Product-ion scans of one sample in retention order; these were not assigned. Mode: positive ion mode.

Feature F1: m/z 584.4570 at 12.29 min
146.113 (100), 582.576 (96), 308.118 (92), 438.745 (92), 228.188 (85), 456.310 (85), 441.077 (83), 542.435 (83), 147.121 (81), 224.162 (81), 128.110 (80), 189.121 (79), 335.213 (79), 582.431 (79)

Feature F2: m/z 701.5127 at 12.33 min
701.504 (100), 274.142 (17), 459.322 (11), 589.381 (11), 302.139 (9), 640.461 (8), 320.150 (8), 375.192 (7), 256.135 (7), 488.299 (6), 461.322 (5), 143.083 (5), 699.488 (4), 663.407 (4)

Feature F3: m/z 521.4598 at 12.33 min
519.369 (100), 519.443 (40), 275.242 (33), 503.472 (27), 263.250 (25), 257.225 (22), 502.453 (21), 260.234 (19), 484.452 (19), 518.411 (19), 203.182 (18), 518.379 (18), 196.121 (17), 293.286 (16)

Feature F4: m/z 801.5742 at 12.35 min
801.568 (100), 799.550 (18), 745.499 (11), 798.619 (11), 184.070 (11), 293.105 (9), 799.664 (9), 351.105 (8), 311.115 (8), 530.317 (8), 799.796 (8), 221.082 (7), 781.601 (7), 147.117 (7)

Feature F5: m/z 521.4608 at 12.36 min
519.365 (100), 274.253 (37), 502.464 (28), 421.348 (18), 481.337 (17), 519.462 (17), 407.239 (17), 258.228 (16), 145.100 (15), 257.225 (15), 503.452 (14), 260.229 (13), 519.504 (11), 518.386 (10)

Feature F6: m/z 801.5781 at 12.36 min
184.073 (100), 798.625 (76), 745.482 (51), 799.557 (51), 227.200 (48), 269.074 (47), 782.495 (41), 193.141 (41), 731.694 (39), 797.535 (37), 315.087 (34), 305.110 (33), 535.283 (30), 741.542 (30)

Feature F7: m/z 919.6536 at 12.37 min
917.630 (100), 919.642 (38), 917.739 (19), 639.278 (16), 916.613 (15), 579.260 (14), 857.608 (13), 745.485 (11), 333.095 (11), 351.108 (10), 552.275 (9), 305.102 (9), 915.604 (9), 580.263 (8)

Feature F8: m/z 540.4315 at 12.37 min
540.424 (100), 538.445 (9), 499.402 (8), 537.412 (8), 501.412 (7), 538.410 (6), 465.224 (6), 478.399 (6), 264.270 (5), 283.258 (5), 123.119 (5), 537.451 (5), 175.147 (5), 170.154 (5)

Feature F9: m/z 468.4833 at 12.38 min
468.477 (100), 429.318 (14), 451.464 (13), 465.405 (9), 466.240 (7), 421.347 (7), 450.469 (7), 97.107 (6), 466.399 (6), 383.001 (5), 408.211 (5), 466.527 (5), 431.325 (5), 465.311 (5)

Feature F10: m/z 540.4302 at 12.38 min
540.424 (100), 538.555 (14), 538.498 (12), 146.118 (9), 468.489 (7), 537.424 (7), 501.415 (6), 523.507 (6), 297.165 (5), 443.332 (5), 538.253 (4), 538.391 (4), 411.316 (4), 282.279 (4)

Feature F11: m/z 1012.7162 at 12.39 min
1012.705 (100), 349.128 (18), 1009.723 (14), 519.360 (13), 321.890 (10), 446.169 (9), 952.679 (8), 249.077 (8), 324.156 (8), 363.165 (8), 692.592 (8), 628.534 (8), 1009.645 (8), 955.693 (8)

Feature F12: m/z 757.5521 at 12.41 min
146.116 (100), 755.526 (81), 754.566 (79), 755.503 (74), 394.371 (74), 755.696 (70), 227.199 (67), 753.479 (63), 166.139 (59), 754.500 (59), 419.329 (56), 724.491 (56), 393.171 (53), 753.184 (53)

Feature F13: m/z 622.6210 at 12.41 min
604.604 (100), 264.269 (97), 605.603 (63), 252.269 (27), 265.268 (24), 282.275 (24), 619.399 (21), 146.116 (18), 236.236 (16), 606.610 (16), 619.446 (15), 128.105 (14), 586.581 (13), 601.461 (12)

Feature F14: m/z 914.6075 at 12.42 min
914.597 (100), 639.280 (37), 333.098 (37), 351.108 (31), 579.261 (30), 858.607 (27), 857.601 (26), 565.251 (23), 912.672 (21), 580.266 (20), 566.249 (19), 287.092 (19), 352.118 (18), 911.592 (17)

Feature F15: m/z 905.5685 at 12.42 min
903.578 (100), 902.585 (81), 627.245 (75), 607.261 (62), 349.127 (58), 609.252 (54), 559.227 (41), 405.193 (40), 531.251 (38), 591.264 (38), 845.538 (36), 608.255 (35), 547.255 (34), 846.536 (34)

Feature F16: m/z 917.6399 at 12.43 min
917.631 (100), 914.596 (28), 351.105 (22), 915.608 (21), 914.661 (16), 857.614 (15), 639.284 (15), 333.093 (13), 552.274 (12), 579.256 (11), 311.114 (9), 858.612 (8), 394.355 (7), 805.497 (7)

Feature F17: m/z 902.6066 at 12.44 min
902.595 (100), 900.595 (51), 899.590 (48), 349.128 (27), 591.258 (25), 609.259 (23), 331.117 (19), 839.587 (19), 845.537 (17), 900.701 (16), 607.250 (15), 342.172 (14), 625.268 (14), 257.122 (14)

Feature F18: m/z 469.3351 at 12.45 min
469.331 (100), 467.432 (23), 467.337 (19), 466.245 (13), 450.463 (10), 467.256 (9), 463.060 (8), 171.118 (8), 431.336 (8), 429.313 (7), 380.388 (6), 215.142 (6), 449.202 (5), 467.223 (5)

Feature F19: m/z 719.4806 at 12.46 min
607.339 (100), 717.603 (89), 717.527 (69), 146.114 (66), 715.542 (61), 717.461 (51), 716.583 (51), 716.542 (50), 267.085 (47), 717.516 (47), 717.329 (46), 534.277 (43), 716.501 (43), 699.502 (41)

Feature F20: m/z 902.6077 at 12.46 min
902.598 (100), 899.593 (61), 900.589 (42), 349.128 (30), 842.576 (21), 607.256 (21), 840.572 (15), 423.203 (15), 627.244 (15), 342.173 (13), 406.185 (13), 531.245 (12), 730.439 (12), 360.184 (11)

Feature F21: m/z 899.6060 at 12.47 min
899.595 (100), 897.624 (47), 349.126 (41), 406.187 (35), 607.257 (33), 303.125 (31), 839.573 (31), 842.585 (29), 840.569 (26), 388.172 (25), 360.169 (25), 404.171 (23), 266.156 (22), 896.597 (22)

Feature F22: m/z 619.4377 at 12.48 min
619.430 (100), 604.603 (43), 264.268 (41), 617.433 (21), 605.598 (15), 617.473 (12), 236.238 (11), 583.455 (9), 265.275 (8), 282.282 (7), 616.470 (7), 584.464 (6), 224.232 (5), 311.280 (4)

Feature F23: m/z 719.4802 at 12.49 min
719.471 (100), 717.591 (22), 717.496 (18), 265.067 (17), 146.121 (13), 608.339 (13), 163.143 (13), 607.347 (13), 716.558 (13), 366.149 (12), 263.124 (12), 664.421 (12), 717.287 (12), 715.518 (11)

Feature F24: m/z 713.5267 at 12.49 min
711.474 (100), 554.408 (74), 294.136 (63), 453.303 (54), 285.126 (46), 261.122 (45), 694.505 (45), 493.383 (44), 587.717 (41), 667.437 (41), 498.341 (41), 159.114 (40), 146.118 (39), 711.521 (38)

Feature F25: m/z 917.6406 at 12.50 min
917.637 (100), 857.613 (23), 915.620 (21), 351.109 (20), 914.596 (17), 333.098 (14), 914.662 (12), 315.089 (10), 639.280 (10), 352.109 (9), 579.267 (9), 311.119 (9), 551.263 (9), 858.616 (8)

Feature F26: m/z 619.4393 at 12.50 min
619.432 (100), 604.604 (57), 264.271 (53), 605.612 (23), 617.472 (20), 236.238 (20), 617.436 (17), 265.273 (11), 252.261 (11), 616.550 (9), 487.364 (8), 586.599 (8), 616.458 (7), 177.091 (7)

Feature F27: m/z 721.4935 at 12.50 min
721.486 (100), 719.473 (69), 267.085 (27), 221.082 (17), 239.088 (14), 203.074 (14), 285.096 (13), 719.600 (12), 249.068 (11), 661.465 (10), 717.603 (9), 335.224 (9), 193.086 (7), 146.121 (7)

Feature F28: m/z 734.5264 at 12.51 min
734.524 (100), 622.392 (15), 732.522 (12), 732.577 (12), 731.506 (11), 732.630 (10), 175.154 (8), 409.169 (8), 715.457 (7), 492.321 (7), 122.099 (7), 195.120 (7), 525.311 (7), 569.322 (7)

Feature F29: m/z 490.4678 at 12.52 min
262.253 (100), 490.461 (27), 263.259 (19), 472.455 (17), 488.399 (17), 107.086 (17), 487.380 (16), 280.267 (15), 250.251 (13), 445.349 (13), 181.099 (12), 94.063 (12), 488.437 (12), 488.251 (11)

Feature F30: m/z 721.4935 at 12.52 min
721.487 (100), 719.474 (79), 267.087 (34), 221.082 (32), 249.075 (25), 718.588 (20), 285.105 (16), 717.592 (15), 607.350 (14), 718.495 (14), 222.091 (13), 265.076 (11), 608.350 (10), 549.352 (10)

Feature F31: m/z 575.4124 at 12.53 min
575.405 (100), 573.449 (19), 573.404 (12), 539.424 (9), 573.501 (6), 541.458 (5), 572.454 (5), 313.282 (4), 109.104 (4), 529.451 (4), 364.206 (4), 540.427 (4), 230.979 (4), 171.126 (3)

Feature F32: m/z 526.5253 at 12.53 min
284.260 (100), 312.290 (58), 526.521 (54), 313.294 (25), 285.261 (23), 524.400 (20), 523.263 (16), 163.150 (14), 524.430 (14), 197.087 (12), 298.280 (12), 523.388 (12), 451.378 (11), 524.513 (10)

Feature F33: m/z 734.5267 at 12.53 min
734.518 (100), 622.388 (29), 732.505 (10), 450.225 (10), 731.585 (9), 146.115 (9), 493.338 (9), 492.335 (9), 353.114 (9), 731.517 (9), 142.157 (8), 171.907 (8), 353.910 (8), 392.352 (7)

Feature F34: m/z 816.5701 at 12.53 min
816.559 (100), 814.554 (47), 323.113 (43), 305.103 (42), 813.563 (31), 259.095 (29), 759.501 (25), 760.514 (22), 277.106 (18), 756.539 (14), 283.117 (13), 213.092 (12), 704.434 (12), 379.180 (12)

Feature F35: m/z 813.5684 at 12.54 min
813.557 (100), 759.499 (30), 756.539 (27), 323.117 (26), 259.097 (25), 305.102 (25), 753.539 (24), 146.118 (21), 379.174 (21), 647.383 (20), 811.500 (18), 619.429 (17), 218.054 (17), 810.784 (16)

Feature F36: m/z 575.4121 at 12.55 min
575.404 (100), 539.428 (8), 573.438 (7), 573.400 (6), 540.428 (4), 537.417 (4), 151.152 (3), 310.303 (3), 572.438 (3), 337.255 (2), 477.423 (2), 309.333 (2), 173.132 (2), 425.007 (2)

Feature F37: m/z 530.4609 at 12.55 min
285.258 (100), 528.524 (53), 527.424 (45), 527.411 (44), 313.296 (43), 527.530 (38), 528.393 (34), 434.338 (34), 528.436 (32), 298.269 (30), 153.052 (30), 485.352 (30), 284.252 (28), 499.203 (26)

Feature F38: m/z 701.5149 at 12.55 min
701.506 (100), 589.379 (22), 698.491 (18), 459.319 (18), 375.186 (8), 376.176 (7), 590.389 (7), 306.196 (6), 482.292 (6), 488.318 (6), 699.491 (6), 697.629 (5), 460.385 (5), 477.260 (5)

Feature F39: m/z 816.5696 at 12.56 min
816.560 (100), 323.112 (60), 305.100 (46), 813.554 (42), 759.500 (38), 814.555 (34), 259.099 (34), 756.539 (17), 760.498 (16), 287.093 (15), 703.443 (15), 237.116 (14), 324.114 (14), 277.105 (13)

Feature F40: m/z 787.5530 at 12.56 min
787.544 (100), 305.147 (29), 728.523 (25), 727.528 (23), 785.523 (17), 615.394 (16), 593.416 (14), 146.114 (12), 306.151 (12), 213.126 (11), 784.545 (11), 417.275 (11), 185.159 (10), 783.611 (10)

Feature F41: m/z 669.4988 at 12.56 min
666.476 (100), 667.578 (67), 667.479 (60), 665.485 (59), 530.472 (54), 283.264 (47), 380.215 (43), 191.133 (39), 146.118 (39), 667.414 (39), 667.654 (37), 262.151 (37), 656.620 (34), 647.602 (32)

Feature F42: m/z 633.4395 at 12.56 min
633.431 (100), 521.307 (24), 631.486 (16), 146.117 (16), 409.180 (14), 631.437 (13), 523.320 (12), 522.308 (11), 631.579 (10), 630.566 (10), 410.180 (8), 630.454 (8), 631.364 (8), 631.309 (7)

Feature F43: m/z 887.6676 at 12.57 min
887.659 (100), 775.537 (9), 776.541 (6), 884.629 (6), 885.500 (6), 663.410 (5), 883.617 (5), 392.169 (5), 551.278 (4), 827.572 (4), 884.779 (4), 884.872 (4), 420.357 (4), 535.264 (4)

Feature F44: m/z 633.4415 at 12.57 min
633.435 (100), 521.310 (30), 631.464 (17), 631.422 (10), 409.181 (9), 264.269 (8), 146.116 (8), 522.310 (7), 149.133 (7), 630.575 (7), 631.583 (6), 153.091 (6), 630.464 (5), 46.067 (5)

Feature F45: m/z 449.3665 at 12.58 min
447.356 (100), 149.021 (58), 446.344 (42), 413.230 (30), 163.151 (29), 162.091 (28), 147.119 (22)

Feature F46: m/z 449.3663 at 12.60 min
449.361 (100), 447.361 (13), 149.021 (5), 407.220 (4), 267.823 (4), 431.434 (4), 307.204 (3), 377.228 (3), 337.235 (3), 137.129 (3), 407.334 (2)

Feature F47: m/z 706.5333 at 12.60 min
706.525 (100), 594.394 (36), 482.277 (31), 595.409 (19), 704.508 (16), 326.168 (15), 483.273 (15), 703.508 (13), 288.121 (11), 306.140 (10), 438.285 (10), 702.508 (9), 376.240 (8), 263.150 (8)

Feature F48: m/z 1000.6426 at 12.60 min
1000.632 (100), 444.204 (18), 445.200 (15), 941.623 (15), 997.688 (15), 426.191 (14), 940.611 (12), 998.678 (12), 293.174 (11), 462.245 (10), 404.204 (10), 942.626 (10), 943.659 (9), 398.191 (9)

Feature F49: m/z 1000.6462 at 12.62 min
1000.632 (100), 940.616 (17), 997.691 (11), 998.706 (11), 444.199 (10), 941.620 (8), 358.201 (8), 404.210 (8), 398.188 (8), 337.129 (7), 408.211 (7), 380.186 (7), 944.668 (7), 370.201 (7)

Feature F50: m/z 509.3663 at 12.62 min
509.362 (100), 397.233 (29), 262.251 (17), 507.451 (16), 507.372 (13), 285.107 (13), 467.337 (11), 506.371 (11), 492.471 (11), 490.460 (11), 469.354 (10), 398.358 (9), 238.252 (8), 471.350 (8)

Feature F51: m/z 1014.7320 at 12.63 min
1012.706 (100), 1014.717 (81), 349.130 (42), 406.188 (27), 303.118 (18), 368.139 (17), 146.114 (17), 958.672 (16), 350.128 (16), 287.146 (15), 1010.707 (15), 331.118 (13), 351.139 (13), 354.171 (13)

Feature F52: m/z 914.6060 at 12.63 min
914.596 (100), 418.188 (27), 351.108 (21), 333.097 (16), 305.107 (13), 857.618 (13), 854.568 (13), 912.657 (12), 911.634 (12), 372.179 (10), 855.601 (10), 354.173 (10), 390.191 (9), 303.129 (8)

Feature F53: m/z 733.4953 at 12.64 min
733.486 (100), 279.087 (17), 621.360 (14), 673.463 (13), 561.339 (7), 730.519 (7), 235.097 (7), 297.099 (6), 731.523 (6), 207.102 (5), 674.467 (5), 280.090 (5), 622.367 (4), 617.402 (4)

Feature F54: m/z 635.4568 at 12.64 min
635.448 (100), 633.437 (33), 523.320 (13), 521.310 (8), 411.190 (4), 579.388 (4), 524.326 (3), 465.252 (3), 632.825 (3), 522.304 (3), 633.588 (3), 586.458 (3), 353.231 (2), 366.333 (2)

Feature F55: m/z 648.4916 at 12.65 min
630.617 (100), 286.142 (94), 262.252 (92), 378.227 (76), 406.219 (54), 304.156 (48), 245.119 (45), 263.256 (38), 645.485 (37), 280.264 (35), 350.159 (30), 190.124 (29), 631.623 (28), 646.478 (28)

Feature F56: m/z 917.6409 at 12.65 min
914.595 (100), 915.603 (84), 854.573 (29), 351.106 (21), 418.188 (18), 855.586 (17), 857.605 (13), 361.172 (12), 333.097 (12), 311.111 (11), 326.185 (11), 856.590 (10), 287.090 (10), 745.479 (10)

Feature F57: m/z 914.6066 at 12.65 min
914.594 (100), 418.187 (21), 351.109 (19), 854.575 (18), 912.649 (13), 911.659 (12), 855.569 (11), 305.099 (10), 742.452 (10), 474.227 (8), 857.606 (8), 401.178 (6), 372.177 (6), 314.182 (6)

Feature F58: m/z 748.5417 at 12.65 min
748.533 (100), 688.512 (24), 745.547 (13), 709.385 (9), 689.510 (8), 576.386 (7), 637.407 (7), 228.087 (7), 746.533 (6), 228.189 (6), 506.348 (6), 577.403 (6), 211.062 (6), 246.096 (5)

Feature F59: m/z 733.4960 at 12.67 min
733.485 (100), 279.087 (29), 673.463 (20), 561.339 (12), 621.359 (11), 674.465 (10), 297.097 (9), 730.519 (9), 261.077 (8), 235.097 (7), 731.525 (6), 207.101 (6), 251.091 (5), 280.088 (4)

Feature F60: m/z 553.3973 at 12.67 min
553.390 (100), 313.181 (15), 314.182 (4), 550.629 (3), 551.632 (3), 551.375 (1), 550.450 (1), 550.533 (1), 315.178 (1), 310.269 (1), 551.425 (1), 312.173 (1), 264.206 (1), 550.486 (1)

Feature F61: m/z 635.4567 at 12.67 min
635.449 (100), 633.429 (46), 523.322 (23), 146.119 (8), 524.329 (7), 108.079 (7), 521.314 (6), 522.310 (6), 633.321 (6), 632.456 (5), 409.181 (5), 185.138 (5), 591.409 (5), 632.528 (5)

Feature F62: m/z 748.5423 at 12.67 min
748.532 (100), 688.508 (23), 689.513 (13), 576.387 (12), 228.086 (10), 464.258 (8), 636.406 (8), 200.090 (7), 745.555 (6), 745.486 (6), 424.348 (6), 246.100 (6), 746.568 (5), 577.387 (5)

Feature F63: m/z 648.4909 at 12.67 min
286.144 (100), 262.251 (89), 118.123 (63), 630.616 (50), 645.468 (50), 631.623 (45), 190.124 (39), 304.154 (38), 122.095 (36), 245.116 (35), 188.104 (33), 378.227 (32), 287.152 (27), 646.468 (27)

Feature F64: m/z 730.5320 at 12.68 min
279.086 (100), 730.522 (92), 673.463 (66), 297.097 (49), 561.339 (45), 674.466 (42), 207.101 (35), 621.362 (31), 233.081 (30), 235.096 (27), 728.507 (22), 261.074 (22), 217.086 (19), 189.091 (18)

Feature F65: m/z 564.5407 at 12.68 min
546.521 (100), 529.495 (32), 547.525 (29), 548.526 (13), 562.404 (12), 109.103 (10), 530.492 (10), 562.523 (10), 562.371 (9), 561.391 (9), 124.120 (7), 511.486 (7), 123.117 (7), 531.500 (7)

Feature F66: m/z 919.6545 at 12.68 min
917.617 (100), 916.606 (95), 915.601 (28), 378.187 (17), 856.584 (16), 360.181 (14), 857.597 (11), 311.113 (11), 303.132 (9), 305.103 (8), 333.093 (8), 351.105 (8), 486.282 (8), 419.190 (7)

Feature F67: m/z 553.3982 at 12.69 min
553.391 (100), 313.181 (15), 314.184 (2), 312.173 (1), 550.630 (1), 551.631 (1), 315.177 (1), 263.199 (1), 551.430 (1)

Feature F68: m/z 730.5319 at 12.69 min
279.087 (100), 673.464 (55), 561.338 (54), 207.102 (36), 235.098 (31), 297.098 (31), 233.081 (27), 728.504 (22), 618.396 (21), 217.086 (20), 261.076 (19), 621.360 (18), 189.092 (18), 353.158 (17)

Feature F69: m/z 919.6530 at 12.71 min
916.611 (100), 917.623 (78), 919.642 (34), 915.601 (24), 915.591 (23), 351.107 (10), 333.187 (9), 314.174 (9), 857.605 (8), 856.586 (8), 311.109 (8), 332.183 (8), 321.141 (7), 360.178 (7)

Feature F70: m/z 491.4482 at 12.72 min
491.441 (100), 489.417 (15), 364.307 (12), 447.363 (10), 128.053 (7), 392.296 (7), 453.338 (7), 150.087 (6), 119.090 (6), 163.151 (5), 488.396 (5), 275.222 (5), 205.106 (5), 163.076 (5)

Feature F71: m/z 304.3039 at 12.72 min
91.054 (100), 212.236 (69), 125.971 (51), 141.037 (51), 273.197 (51)

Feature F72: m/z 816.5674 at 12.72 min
814.543 (100), 305.105 (82), 259.099 (76), 323.115 (76), 287.091 (74), 283.117 (69), 537.252 (53), 221.083 (52), 245.084 (46), 260.128 (43), 813.550 (38), 706.530 (36), 265.102 (35), 209.085 (31)

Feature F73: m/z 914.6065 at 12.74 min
914.595 (100), 856.585 (22), 378.188 (16), 912.646 (15), 351.106 (14), 854.569 (14), 360.179 (13), 911.636 (11), 400.173 (11), 855.577 (11), 418.184 (10), 333.099 (9), 797.550 (8), 354.168 (8)

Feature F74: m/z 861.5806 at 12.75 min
861.570 (100), 146.117 (24), 859.602 (21), 858.607 (20), 689.422 (14), 801.551 (13), 857.607 (12), 802.549 (11), 690.433 (10), 858.756 (9), 857.676 (9), 731.483 (8), 749.449 (8), 291.203 (8)

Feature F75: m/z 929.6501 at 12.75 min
929.642 (100), 926.669 (49), 927.664 (32), 869.608 (20), 485.392 (15), 122.098 (13), 128.105 (13), 371.103 (12), 847.635 (12), 486.388 (11), 925.699 (11), 217.105 (11), 304.147 (11), 848.615 (10)

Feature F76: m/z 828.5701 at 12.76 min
828.560 (100), 334.166 (23), 768.537 (18), 770.550 (16), 374.161 (15), 295.119 (14), 718.455 (9), 769.544 (9), 658.427 (9), 277.107 (7), 656.419 (7), 771.555 (7), 249.113 (7), 328.153 (6)

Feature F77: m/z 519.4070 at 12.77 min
519.402 (100), 517.443 (23), 517.372 (13), 237.144 (12), 477.369 (9), 219.147 (6), 262.250 (6), 506.363 (6), 479.338 (6), 107.088 (6), 481.340 (5), 516.469 (5), 135.121 (4), 311.295 (4)

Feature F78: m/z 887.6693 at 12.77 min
887.657 (100), 245.098 (11), 776.541 (11), 883.610 (10), 775.541 (9), 287.141 (9), 487.201 (8), 885.644 (8), 884.603 (7), 883.717 (7), 215.155 (7), 801.550 (7), 139.171 (7), 474.896 (6)

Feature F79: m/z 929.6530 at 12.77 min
929.642 (100), 869.629 (33), 926.676 (25), 927.667 (18), 323.111 (11), 870.619 (10), 758.482 (9), 479.312 (9), 324.114 (9), 595.278 (8), 480.323 (8), 122.097 (8), 847.646 (7), 549.337 (7)

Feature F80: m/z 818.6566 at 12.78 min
818.648 (100), 816.563 (31), 283.119 (21), 247.099 (17), 594.397 (16), 706.530 (16), 146.116 (15), 548.399 (15), 816.828 (14), 418.265 (13), 320.152 (13), 595.402 (13), 551.413 (12), 815.552 (12)

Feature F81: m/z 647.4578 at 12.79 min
647.452 (100), 535.325 (33), 262.255 (21), 630.621 (11), 536.329 (11), 423.201 (9), 211.060 (7), 286.145 (5), 193.050 (5), 631.621 (4), 304.155 (4), 229.074 (4), 537.333 (3), 190.124 (3)

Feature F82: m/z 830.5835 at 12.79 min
830.577 (100), 828.562 (75), 334.166 (17), 295.119 (13), 277.108 (12), 656.415 (10), 374.159 (10), 768.542 (10), 770.553 (9), 658.428 (7), 718.454 (7), 771.564 (6), 288.163 (6), 769.542 (5)

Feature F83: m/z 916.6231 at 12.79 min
916.615 (100), 914.600 (33), 360.181 (13), 857.605 (13), 856.596 (11), 378.188 (9), 321.137 (9), 396.205 (8), 351.111 (8), 333.102 (8), 352.113 (8), 332.188 (8), 913.633 (8), 376.184 (7)

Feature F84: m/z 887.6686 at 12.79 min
887.662 (100), 775.526 (20), 885.645 (10), 215.154 (10), 812.727 (9), 267.124 (8), 885.519 (8), 885.586 (8), 549.243 (7), 536.297 (7), 307.088 (7), 471.242 (7), 872.582 (6), 735.512 (6)

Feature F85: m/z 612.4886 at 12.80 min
612.484 (100), 264.267 (18), 592.508 (18), 594.509 (12), 265.278 (12), 593.513 (12), 282.278 (9), 610.469 (9), 146.119 (7), 610.510 (6), 609.530 (6), 122.093 (6), 312.300 (5), 143.093 (5)

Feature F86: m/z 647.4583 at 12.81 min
647.453 (100), 535.327 (30), 262.255 (11), 423.202 (8), 536.330 (8), 630.621 (5), 591.387 (3), 537.333 (3), 424.203 (2), 280.264 (2), 479.262 (2), 461.256 (2), 631.625 (2), 263.256 (2)

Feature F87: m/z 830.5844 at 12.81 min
830.576 (100), 828.563 (70), 295.119 (19), 770.554 (17), 334.167 (15), 277.109 (12), 768.541 (11), 288.159 (9), 769.542 (7), 316.160 (7), 658.429 (7), 719.478 (7), 718.456 (7), 289.159 (6)

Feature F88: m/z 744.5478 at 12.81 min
744.541 (100), 742.526 (40), 520.294 (19), 632.420 (19), 122.097 (12), 575.356 (9), 630.397 (8), 118.123 (7), 572.399 (7), 633.428 (7), 684.508 (6), 253.102 (6), 223.146 (5), 290.141 (5)

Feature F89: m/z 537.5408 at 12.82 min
282.280 (100), 260.240 (68), 517.485 (59), 537.534 (41), 516.481 (36), 261.243 (31), 283.284 (26), 278.245 (19), 281.296 (16), 299.307 (15), 95.087 (14), 253.263 (13), 498.476 (13), 254.248 (13)

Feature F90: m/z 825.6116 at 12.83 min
334.165 (100), 825.606 (99), 770.555 (85), 352.178 (68), 332.148 (54), 374.158 (53), 260.162 (47), 768.540 (45), 288.159 (44), 658.433 (42), 656.410 (39), 350.158 (36), 598.410 (33), 330.167 (32)

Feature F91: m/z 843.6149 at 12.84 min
843.604 (100), 783.584 (36), 217.106 (26), 323.163 (20), 122.096 (18), 671.458 (14), 841.837 (13), 784.593 (12), 277.148 (10), 306.126 (10), 649.487 (9), 261.115 (9), 840.844 (9), 591.492 (8)

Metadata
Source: Cyanobacteria
Acquired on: maXis
Preparation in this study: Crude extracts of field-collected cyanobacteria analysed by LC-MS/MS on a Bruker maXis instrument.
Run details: method: maXis LC-MS/MS; material: field-collected marine cyanobacteria crude extract
Data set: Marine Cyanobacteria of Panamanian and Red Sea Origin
